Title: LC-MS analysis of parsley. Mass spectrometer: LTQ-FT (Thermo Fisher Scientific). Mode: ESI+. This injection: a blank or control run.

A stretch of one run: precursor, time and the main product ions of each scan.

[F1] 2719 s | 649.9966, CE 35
|Mass|Abundance|
|:-:|:-:|
|264.834|222|
|269.074|286|
|372.308|998|
|412.763|978|
|452.154|420|
|513.146|346|
|521.107|502|
|600.900|811|
|609.874|487|
|614.253|331|
|621.109|286|
|622.712|419|
|631.247|910|
|632.638|1000|
|635.622|635|

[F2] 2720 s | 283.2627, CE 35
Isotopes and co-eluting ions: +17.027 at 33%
|Mass|Abundance|
|:-:|:-:|
|80.954|42|
|95.074|188|
|97.013|79|
|107.041|87|
|109.079|98|
|111.058|70|
|121.066|94|
|123.038|50|
|135.097|90|
|137.059|42|
|139.016|43|
|149.169|213|
|151.051|94|
|163.185|35|
|191.192|60|
|194.973|71|
|199.144|37|
|221.073|33|
|223.137|44|
|225.105|103|
|237.097|90|
|238.032|33|
|241.131|114|
|242.034|46|
|247.294|421|
|265.196|1000|
|267.228|49|
|268.308|34|

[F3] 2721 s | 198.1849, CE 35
|Mass|Abundance|
|:-:|:-:|
|66.957|161|
|68.975|542|
|71.028|113|
|71.974|171|
|78.937|274|
|80.899|662|
|82.892|1000|
|86.016|219|
|92.974|421|
|95.038|684|
|96.046|77|
|96.932|963|
|100.029|372|
|106.976|678|
|109.032|141|
|111.044|382|
|114.033|313|
|121.046|562|
|125.066|230|
|128.104|264|
|135.074|136|
|139.139|117|
|142.113|83|
|156.196|96|
|156.940|110|
|163.096|125|
|180.168|300|
|180.988|62|

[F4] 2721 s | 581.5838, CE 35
|Mass|Abundance|
|:-:|:-:|
|167.127|407|
|204.144|596|
|326.767|347|
|412.893|555|
|447.138|550|
|455.857|362|
|465.269|434|
|480.866|291|
|511.974|373|
|538.518|575|
|540.486|252|
|543.684|1000|
|563.484|193|
|564.218|251|

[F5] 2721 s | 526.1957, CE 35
|Mass|Abundance|
|:-:|:-:|
|330.278|571|
|392.998|827|
|425.111|297|
|429.103|179|
|432.863|192|
|439.398|631|
|453.201|231|
|480.164|388|
|483.221|473|
|484.775|161|
|488.409|179|
|489.908|527|
|497.775|371|
|502.041|192|
|507.248|1000|
|508.307|880|
|509.064|130|
|509.688|153|

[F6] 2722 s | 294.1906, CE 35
|Mass|Abundance|
|:-:|:-:|
|100.897|82|
|120.983|39|
|123.156|49|
|172.931|30|
|219.984|28|
|230.791|154|
|249.123|1000|
|258.166|24|
|276.115|162|
|277.001|36|

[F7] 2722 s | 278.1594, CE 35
|Mass|Abundance|
|:-:|:-:|
|97.079|58|
|99.018|49|
|104.021|73|
|138.049|35|
|142.979|27|
|165.192|48|
|177.201|22|
|178.093|76|
|186.896|57|
|201.175|264|
|203.987|273|
|214.903|381|
|216.150|71|
|219.171|33|
|232.122|174|
|233.194|119|
|235.111|171|
|236.065|820|
|236.959|300|
|240.942|22|
|250.125|118|
|254.837|89|
|257.998|45|
|260.004|1000|
|261.006|282|
|276.053|37|

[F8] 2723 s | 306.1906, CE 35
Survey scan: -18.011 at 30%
|Mass|Abundance|
|:-:|:-:|
|97.048|314|
|99.017|26|
|124.846|145|
|143.120|162|
|154.926|28|
|164.795|110|
|168.980|220|
|185.042|304|
|186.855|333|
|217.939|37|
|225.227|31|
|229.062|156|
|232.293|134|
|242.220|210|
|243.156|588|
|260.066|57|
|261.144|254|
|262.730|87|
|265.008|443|
|271.093|145|
|274.082|68|
|275.101|31|
|276.044|27|
|276.936|29|
|278.249|47|
|283.053|88|
|288.178|908|
|289.096|1000|

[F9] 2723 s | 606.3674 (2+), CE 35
|Mass|Abundance|
|:-:|:-:|
|470.455|21|
|514.129|24|
|567.433|21|
|575.909|28|
|589.248|1000|

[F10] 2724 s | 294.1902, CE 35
|Mass|Abundance|
|:-:|:-:|
|100.933|44|
|123.011|45|
|230.114|28|
|230.905|142|
|248.944|1000|
|252.903|41|
|275.961|146|
|276.975|30|

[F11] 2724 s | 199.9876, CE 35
|Mass|Abundance|
|:-:|:-:|
|98.078|32|
|122.074|22|
|158.850|1000|
|182.090|45|
|183.009|22|

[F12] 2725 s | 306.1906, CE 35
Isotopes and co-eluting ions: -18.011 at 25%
|Mass|Abundance|
|:-:|:-:|
|96.987|159|
|114.917|130|
|124.994|110|
|134.938|63|
|148.967|77|
|164.914|51|
|168.900|84|
|181.175|124|
|184.938|166|
|186.778|852|
|196.187|44|
|200.918|129|
|206.117|120|
|214.838|180|
|225.075|177|
|229.025|73|
|232.073|245|
|243.246|730|
|247.195|50|
|253.181|107|
|257.269|44|
|260.178|387|
|261.029|413|
|264.979|277|
|271.280|122|
|286.189|114|
|288.207|853|
|288.968|1000|

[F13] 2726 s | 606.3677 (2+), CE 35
|Mass|Abundance|
|:-:|:-:|
|522.745|26|
|553.815|31|
|589.232|1000|
|589.962|27|

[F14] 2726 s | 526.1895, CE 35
|Mass|Abundance|
|:-:|:-:|
|227.274|478|
|256.257|176|
|329.316|289|
|343.981|267|
|430.128|356|
|451.316|213|
|456.544|348|
|482.885|302|
|507.264|1000|
|508.305|388|
|509.098|375|
|511.603|212|

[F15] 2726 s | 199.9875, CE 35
|Mass|Abundance|
|:-:|:-:|
|83.082|26|
|96.929|21|
|97.934|27|
|110.933|21|
|158.870|1000|
|181.051|38|
|182.078|37|

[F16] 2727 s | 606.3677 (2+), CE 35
|Mass|Abundance|
|:-:|:-:|
|567.506|44|
|589.236|1000|
|589.885|214|
|597.746|26|

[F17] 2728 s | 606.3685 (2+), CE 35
|Mass|Abundance|
|:-:|:-:|
|545.455|21|
|567.233|24|
|575.613|24|
|589.266|1000|

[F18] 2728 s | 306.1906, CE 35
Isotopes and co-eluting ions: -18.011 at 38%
|Mass|Abundance|
|:-:|:-:|
|97.093|119|
|115.081|119|
|125.062|56|
|133.156|93|
|143.076|54|
|183.152|111|
|186.858|785|
|206.159|74|
|214.233|97|
|214.915|72|
|218.075|109|
|229.093|93|
|232.088|183|
|242.023|67|
|242.943|1000|
|247.955|47|
|257.226|135|
|261.109|126|
|262.050|57|
|262.946|52|
|264.952|517|
|267.776|54|
|270.721|306|
|278.001|66|
|287.312|163|
|288.227|948|
|289.103|866|
|290.252|75|

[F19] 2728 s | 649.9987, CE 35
|Mass|Abundance|
|:-:|:-:|
|414.430|87|
|544.968|280|
|563.463|464|
|568.867|120|
|614.211|114|
|621.095|287|
|631.246|50|
|632.331|199|
|633.317|1000|

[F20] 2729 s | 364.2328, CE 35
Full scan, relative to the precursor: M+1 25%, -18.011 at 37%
|Mass|Abundance|
|:-:|:-:|
|115.071|155|
|122.998|409|
|124.906|102|
|135.091|92|
|143.058|110|
|155.133|129|
|158.961|84|
|168.918|167|
|181.063|71|
|184.862|73|
|203.073|67|
|223.176|451|
|241.135|412|
|250.284|109|
|251.088|388|
|260.770|178|
|276.188|96|
|283.054|202|
|301.077|752|
|306.274|94|
|318.077|233|
|318.967|184|
|328.265|126|
|329.207|90|
|331.920|136|
|346.115|1000|
|347.013|123|
|348.082|87|

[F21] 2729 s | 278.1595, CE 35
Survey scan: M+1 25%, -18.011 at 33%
|Mass|Abundance|
|:-:|:-:|
|111.048|25|
|134.966|40|
|148.981|383|
|166.967|66|
|201.098|57|
|204.803|1000|
|219.013|41|
|220.029|26|
|221.272|64|
|233.013|75|
|235.172|79|
|236.160|33|
|237.276|59|
|251.168|44|
|261.105|177|

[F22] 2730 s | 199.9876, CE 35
|Mass|Abundance|
|:-:|:-:|
|94.996|21|
|96.955|21|
|98.071|24|
|111.070|29|
|122.017|27|
|158.913|1000|
|181.097|26|
|182.027|43|

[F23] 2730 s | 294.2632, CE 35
|Mass|Abundance|
|:-:|:-:|
|101.055|42|
|123.046|55|
|173.045|23|
|181.206|24|
|249.154|1000|
|276.071|61|
|276.925|35|

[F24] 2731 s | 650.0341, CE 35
|Mass|Abundance|
|:-:|:-:|
|299.952|32|
|327.380|50|
|393.186|61|
|415.321|93|
|531.894|130|
|535.510|71|
|566.887|112|
|590.602|32|
|605.079|65|
|614.404|42|
|632.509|436|
|633.376|1000|
|641.786|115|

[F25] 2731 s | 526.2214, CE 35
|Mass|Abundance|
|:-:|:-:|
|230.021|197|
|271.942|144|
|438.518|190|
|443.090|197|
|463.547|144|
|467.279|168|
|480.325|244|
|484.849|217|
|490.094|419|
|498.929|254|
|507.479|706|
|508.182|1000|
|517.266|355|

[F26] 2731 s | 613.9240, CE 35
|Mass|Abundance|
|:-:|:-:|
|355.013|109|
|397.382|220|
|414.422|178|
|477.150|171|
|479.957|146|
|509.175|265|
|528.133|294|
|533.703|340|
|553.411|208|
|554.304|731|
|555.303|295|
|573.859|500|
|574.515|183|
|588.803|316|
|595.713|1000|
|596.387|379|

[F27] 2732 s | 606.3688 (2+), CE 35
|Mass|Abundance|
|:-:|:-:|
|544.856|46|
|567.165|25|
|589.394|1000|

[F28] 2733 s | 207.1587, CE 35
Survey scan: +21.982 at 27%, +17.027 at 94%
|Mass|Abundance|
|:-:|:-:|
|88.977|210|
|132.941|603|
|145.038|303|
|150.947|1000|
|161.006|23|
|166.022|22|
|189.143|98|

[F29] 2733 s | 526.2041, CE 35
|Mass|Abundance|
|:-:|:-:|
|186.995|158|
|368.183|498|
|398.366|218|
|428.024|174|
|463.653|139|
|480.168|990|
|485.003|248|
|491.289|404|
|508.327|1000|
|511.047|218|

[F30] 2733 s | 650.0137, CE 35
|Mass|Abundance|
|:-:|:-:|
|282.321|93|
|329.134|68|
|364.756|257|
|419.344|74|
|436.242|233|
|457.374|74|
|463.393|112|
|544.669|219|
|556.298|43|
|562.121|116|
|587.832|156|
|588.678|106|
|595.445|148|
|597.781|584|
|631.028|103|
|633.375|1000|
|634.688|66|
